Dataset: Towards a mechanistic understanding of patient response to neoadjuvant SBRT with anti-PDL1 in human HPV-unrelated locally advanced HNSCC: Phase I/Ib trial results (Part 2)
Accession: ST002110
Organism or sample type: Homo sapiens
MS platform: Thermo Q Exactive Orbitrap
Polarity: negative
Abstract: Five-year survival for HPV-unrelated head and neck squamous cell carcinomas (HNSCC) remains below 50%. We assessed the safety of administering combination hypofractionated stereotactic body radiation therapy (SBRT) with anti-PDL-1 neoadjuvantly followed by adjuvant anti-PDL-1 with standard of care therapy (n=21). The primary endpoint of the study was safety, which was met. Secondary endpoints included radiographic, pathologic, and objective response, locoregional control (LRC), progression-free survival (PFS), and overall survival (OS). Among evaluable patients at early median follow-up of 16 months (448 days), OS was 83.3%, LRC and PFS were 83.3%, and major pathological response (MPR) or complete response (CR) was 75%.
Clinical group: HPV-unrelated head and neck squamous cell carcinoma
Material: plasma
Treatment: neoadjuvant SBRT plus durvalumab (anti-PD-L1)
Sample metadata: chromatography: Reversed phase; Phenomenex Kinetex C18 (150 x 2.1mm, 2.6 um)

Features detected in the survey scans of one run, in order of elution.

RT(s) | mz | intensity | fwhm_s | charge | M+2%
104 | 285.134 | 2.9e4 | 3 | - | -
104 | 171.047 | 2.9e4 | 2 | - | -
104 | 142.050 | 2.8e4 | 5 | - | -
104 | 244.931 | 2.8e4 | 4 | - | -
104 | 177.077 | 2.7e4 | 6 | - | -
104 | 133.039 | 2.6e4 | 7 | - | -
104 | 270.812 | 2.5e4 | 22 | - | -
104 | 158.126 | 2.5e4 | 8 | - | -
104 | 346.993 | 2.3e4 | 5 | - | -
104 | 259.118 | 2.3e4 | 3 | - | -
104 | 150.030 | 2.3e4 | 51 | - | -
104 | 146.035 | 2.2e4 | 24 | - | -
104 | 227.916 | 1.7e4 | 26 | - | -
104 | 79.955 | 1.4e5 | 1 | - | -
104 | 190.948 | 1.4e5 | 1 | - | -
104 | 287.612 | 1.0e5 | 1 | - | -
104 | 364.172 | 1.0e5 | 2 | 2 | -
104 | 245.067 | 8.3e4 | 1 | - | -
104 | 105.044 | 7.4e4 | 6 | - | -
104 | 153.018 | 7.1e4 | 2 | - | -
104 | 135.044 | 4.9e4 | 2 | - | -
104 | 259.082 | 4.1e4 | 1 | - | -
104 | 215.009 | 3.6e4 | 8 | - | -
104 | 94.028 | 3.2e4 | 4 | - | -
104 | 89.013 | 1.6e4 | 6 | - | -
105 | 481.244 | 1.5e5 | 1 | - | -
105 | 525.270 | 1.5e5 | 1 | - | -
105 | 385.169 | 1.2e5 | 2 | - | -
105 | 288.620 | 1.2e5 | 1 | - | -
105 | 155.070 | 1.1e5 | 2 | - | -
105 | 528.264 | 9.1e4 | 2 | - | -
105 | 258.171 | 7.1e4 | 3 | - | -
105 | 139.039 | 4.3e4 | 3 | - | -
105 | 393.119 | 3.0e4 | 1 | - | -
105 | 181.086 | 2.8e4 | 4 | - | -
105 | 111.055 | 2.3e4 | 4 | - | -
105 | 138.018 | 2.2e4 | 5 | - | -
105 | 199.170 | 2.1e4 | 24 | - | -
105 | 113.059 | 1.8e4 | 12 | - | -
105 | 157.122 | 1.8e5 | 23 | - | -
105 | 254.994 | 1.6e5 | 1 | - | -
105 | 356.175 | 1.4e5 | 1 | 2 | -
105 | 158.118 | 1.3e5 | 1 | - | -
105 | 303.668 | 1.2e5 | 1 | - | -
105 | 69.008 | 1.1e5 | 60 | - | -
105 | 357.101 | 9.2e4 | 1 | - | -
105 | 510.253 | 8.3e4 | 1 | - | -
105 | 153.091 | 7.2e4 | 3 | - | -
105 | 114.933 | 5.7e4 | 31 | - | -
105 | 197.081 | 5.5e4 | 3 | - | -
105 | 198.113 | 5.3e4 | 2 | - | -
105 | 309.101 | 5.0e4 | 1 | - | -
105 | 160.050 | 4.0e4 | 3 | - | -
105 | 162.066 | 3.9e4 | 4 | - | -
105 | 162.019 | 3.1e4 | 3 | - | -
105 | 299.150 | 2.7e4 | 3 | - | -
105 | 317.160 | 2.6e4 | 3 | - | -
105 | 151.050 | 2.5e4 | 13 | - | -
105 | 283.118 | 2.2e4 | 3 | - | -
105 | 329.161 | 1.8e4 | 3 | - | -
105 | 112.014 | 1.7e4 | 21 | - | -
105 | 192.082 | 1.4e5 | 2 | - | -
105 | 82.040 | 1.0e5 | 27 | - | -
105 | 73.028 | 6.5e4 | 16 | - | -
105 | 583.313 | 6.3e4 | 1 | - | -
105 | 171.067 | 5.1e4 | 14 | - | -
105 | 280.993 | 4.9e4 | 2 | - | -
105 | 113.023 | 4.7e4 | 3 | - | -
105 | 387.185 | 4.5e4 | 2 | - | -
105 | 165.054 | 3.3e4 | 4 | - | -
105 | 193.035 | 3.2e4 | 1 | - | -
105 | 294.812 | 3.0e4 | 10 | - | -
105 | 122.023 | 3.0e4 | 6 | - | -
105 | 96.055 | 2.6e4 | 15 | - | -
105 | 178.942 | 2.2e4 | 3 | - | -
105 | 311.150 | 2.1e4 | 3 | - | -
105 | 267.124 | 2.0e4 | 5 | - | -
105 | 227.201 | 1.8e4 | 22 | - | -
105 | 207.926 | 1.8e4 | 19 | - | -
106 | 217.002 | 1.9e5 | 3 | - | -
106 | 383.153 | 1.7e5 | 2 | - | -
106 | 512.269 | 1.7e5 | 2 | 1 | -
106 | 259.155 | 1.4e5 | 2 | - | -
106 | 158.977 | 1.4e5 | 4 | 1 | -
106 | 319.140 | 1.3e5 | 2 | - | -
106 | 146.960 | 1.1e5 | 3 | - | -
106 | 148.039 | 9.5e4 | 2 | - | -
106 | 331.176 | 9.2e4 | 2 | - | -
106 | 271.155 | 7.9e4 | 4 | - | -
106 | 164.926 | 7.3e4 | 3 | - | -
106 | 149.936 | 4.8e4 | 3 | - | -
106 | 495.223 | 4.7e4 | 3 | - | -
106 | 565.302 | 4.6e4 | 2 | - | -
106 | 146.922 | 4.1e4 | 4 | - | -
106 | 970.147 | 3.8e4 | 2 | - | -
106 | 282.991 | 3.7e4 | 2 | - | -
106 | 163.951 | 3.2e4 | 24 | - | -
106 | 207.941 | 3.1e4 | 4 | - | -
106 | 192.928 | 3.0e4 | 5 | - | -
106 | 284.187 | 3.0e4 | 2 | - | -
